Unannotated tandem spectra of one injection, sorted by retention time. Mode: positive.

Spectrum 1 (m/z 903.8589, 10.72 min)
mz,height
604.537,999
602.522,938
606.552,764
603.534,567
601.518,515
605.549,400
886.794,204
630.549,97
629.547,35
885.877,30

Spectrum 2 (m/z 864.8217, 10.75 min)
mz,height
591.531,999
565.516,875
577.516,809
563.496,349
605.545,236
551.496,66
579.532,41

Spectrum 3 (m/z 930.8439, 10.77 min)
mz,height
930.838,999
601.512,235
633.578,177
631.560,167
913.815,55
629.541,40
632.567,28
657.577,21
628.538,17
656.559,14
607.560,13
600.506,13
635.585,12
630.544,11
580.534,10
927.832,10
605.543,9
912.902,9
603.518,9
581.543,8

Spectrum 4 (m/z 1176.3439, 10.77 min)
mz,height
878.740,999
355.069,747
429.086,698
341.015,680
371.097,511
356.069,500
281.053,377
597.476,366
373.099,344
880.752,334
445.116,329
430.094,285
446.113,283
448.112,211
372.097,199
1158.956,170
357.054,165
431.101,156
601.509,145
1159.006,128
357.072,124
503.106,112

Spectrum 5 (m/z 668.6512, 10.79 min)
mz,height
370.356,999
371.359,711
369.352,421

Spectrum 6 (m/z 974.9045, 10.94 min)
mz,height
974.903,999
88.113,128
633.575,25
601.493,21
324.323,20
957.955,19
956.676,19
575.493,18
631.572,17
633.545,16
692.715,13
603.554,12
629.532,10
631.552,9
573.501,9
629.562,6

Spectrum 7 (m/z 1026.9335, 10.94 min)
mz,height
1026.933,999
589.381,206
88.114,149
376.342,122
533.339,109
359.310,90
771.653,52

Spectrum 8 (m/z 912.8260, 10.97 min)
mz,height
912.833,999
617.584,380
615.565,308
895.809,120
597.470,91
579.526,75
615.599,54
895.851,49
895.785,46
597.499,43
565.557,32
599.499,32
629.571,30
591.582,23
645.625,22
625.521,17
619.598,17
579.545,16
597.488,15
639.576,14
628.535,14
613.546,13

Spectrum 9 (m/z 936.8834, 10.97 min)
mz,height
936.894,999
88.114,201
651.539,137
623.517,107
919.952,65
607.544,53
919.810,33
296.344,28
623.479,13

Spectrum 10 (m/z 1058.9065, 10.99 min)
mz,height
391.282,999
1058.897,200
149.024,124
279.162,89
408.306,85
261.149,38

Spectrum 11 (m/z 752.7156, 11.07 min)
mz,height
102.129,999
369.351,346
88.114,178
361.277,75
392.292,58
752.718,54
321.214,47

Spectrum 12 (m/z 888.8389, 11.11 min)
mz,height
593.582,999
888.831,899
615.565,621
871.805,226
573.484,213
591.568,198
589.552,85
617.583,68
575.500,43
601.514,31

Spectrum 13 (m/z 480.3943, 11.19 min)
mz,height
88.113,999
480.398,619
89.116,469
223.061,199
207.032,85
265.022,72
90.118,54
281.050,50
102.128,45

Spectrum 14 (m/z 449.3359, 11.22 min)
mz,height
449.338,999
59.063,861
102.131,62
131.090,56
368.336,47

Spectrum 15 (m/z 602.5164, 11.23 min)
mz,height
602.511,999
88.114,570
102.127,42
482.315,30

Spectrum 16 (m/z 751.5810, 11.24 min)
mz,height
751.576,999
321.213,157
88.112,109
339.219,26
383.297,25
749.129,22
734.545,21
383.275,20
173.153,18
749.253,16
89.114,16
381.230,13
638.051,10
369.341,8

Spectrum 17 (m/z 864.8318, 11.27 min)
mz,height
591.569,999
565.552,773
864.831,725
593.582,638
549.485,158
577.518,155
563.537,145
847.813,138
619.599,114
847.788,90
829.722,30

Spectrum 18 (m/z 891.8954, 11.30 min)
mz,height
594.589,999
618.589,552
593.586,505
617.586,232
576.506,184
874.828,120
575.502,102

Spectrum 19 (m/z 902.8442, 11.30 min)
mz,height
902.837,999
645.616,494
605.583,462
618.598,235
603.530,197
607.610,174
573.496,155
594.602,143
575.499,141
629.587,139
576.512,133
593.592,131
594.573,119
601.523,109
617.595,108
559.487,85
885.839,80
629.535,72
607.589,62
643.616,50
559.459,47
885.751,43

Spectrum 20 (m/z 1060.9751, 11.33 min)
mz,height
1060.981,999
391.285,567
787.712,410
507.478,405
531.474,290
575.502,120
1043.967,120
149.023,85
535.497,80
763.736,65
535.522,57
547.474,44
279.158,35
505.456,29
261.147,28
791.733,27
408.305,24
1043.922,23
1043.785,23
1043.942,20
533.493,20
167.033,18

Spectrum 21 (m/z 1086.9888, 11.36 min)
mz,height
1086.998,999
535.506,356
813.731,234
557.487,229
391.283,217
533.497,82
1069.979,65
573.475,61
1069.941,60
645.623,57
1070.018,38
991.681,34
575.510,31
149.022,26
787.748,25
601.515,25
791.764,24
573.494,24
561.534,21
531.484,21
791.741,20
785.691,18

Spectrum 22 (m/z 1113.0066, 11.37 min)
mz,height
1113.009,999
559.502,381
839.743,329
561.520,142
815.745,109
535.508,102
1095.986,96
391.282,77
557.497,71
599.507,68
821.725,26
815.778,25
1077.825,23
599.481,20
791.758,20
1096.039,18
817.734,15
817.784,15
601.529,13
583.487,13
583.516,13

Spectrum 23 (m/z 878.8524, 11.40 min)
mz,height
878.850,999
579.568,988
605.583,584
619.600,485
607.602,313
861.822,258
593.582,186
563.501,168
621.616,103
633.613,87
549.484,68
577.516,57
577.556,53
369.349,45
591.563,34

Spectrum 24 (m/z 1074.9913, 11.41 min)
mz,height
1074.986,999
521.488,394
1027.839,273
801.730,213
997.777,171
545.490,164
1057.971,155
561.519,154
519.469,133
997.808,97
575.494,90
775.546,57
535.507,53
817.758,52
549.519,52
815.751,49
559.507,46
801.766,42
505.265,33
777.721,30
757.549,29
531.478,28

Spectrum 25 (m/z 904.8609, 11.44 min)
mz,height
607.600,999
904.860,607
631.598,431
575.501,130
645.615,101
887.838,84
605.582,37
617.584,35
561.482,30

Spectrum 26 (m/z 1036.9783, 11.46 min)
mz,height
1036.979,999
507.474,992
763.713,463
535.507,245
1019.955,197
551.500,129
523.467,61
791.741,33

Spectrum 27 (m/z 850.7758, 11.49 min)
mz,height
850.785,999
577.512,656
815.648,532
594.574,520
551.496,320
577.491,319
833.674,183
817.672,145
551.517,134
593.594,123
833.835,110
799.654,107
371.376,97
815.625,72
355.086,72
577.542,61
547.354,59
473.069,55
817.597,36
815.671,36
799.632,36

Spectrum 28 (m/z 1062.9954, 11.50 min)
mz,height
1062.997,999
535.508,385
533.492,356
789.728,334
507.477,284
1045.964,173
577.515,94
549.488,93
791.744,50
1046.005,31
561.514,29
763.702,27
763.728,22
1045.795,16
391.279,16
1002.770,16
549.523,15
1046.039,12
563.539,12

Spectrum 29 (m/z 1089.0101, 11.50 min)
mz,height
1089.013,999
535.507,544
815.745,331
559.507,330
575.500,161
1071.984,139
791.746,51
533.491,23

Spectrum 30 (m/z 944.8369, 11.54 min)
mz,height
647.630,999
645.615,749
927.864,212
601.515,188
369.350,154
617.584,43
671.633,34

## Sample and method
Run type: pooled QC
Title: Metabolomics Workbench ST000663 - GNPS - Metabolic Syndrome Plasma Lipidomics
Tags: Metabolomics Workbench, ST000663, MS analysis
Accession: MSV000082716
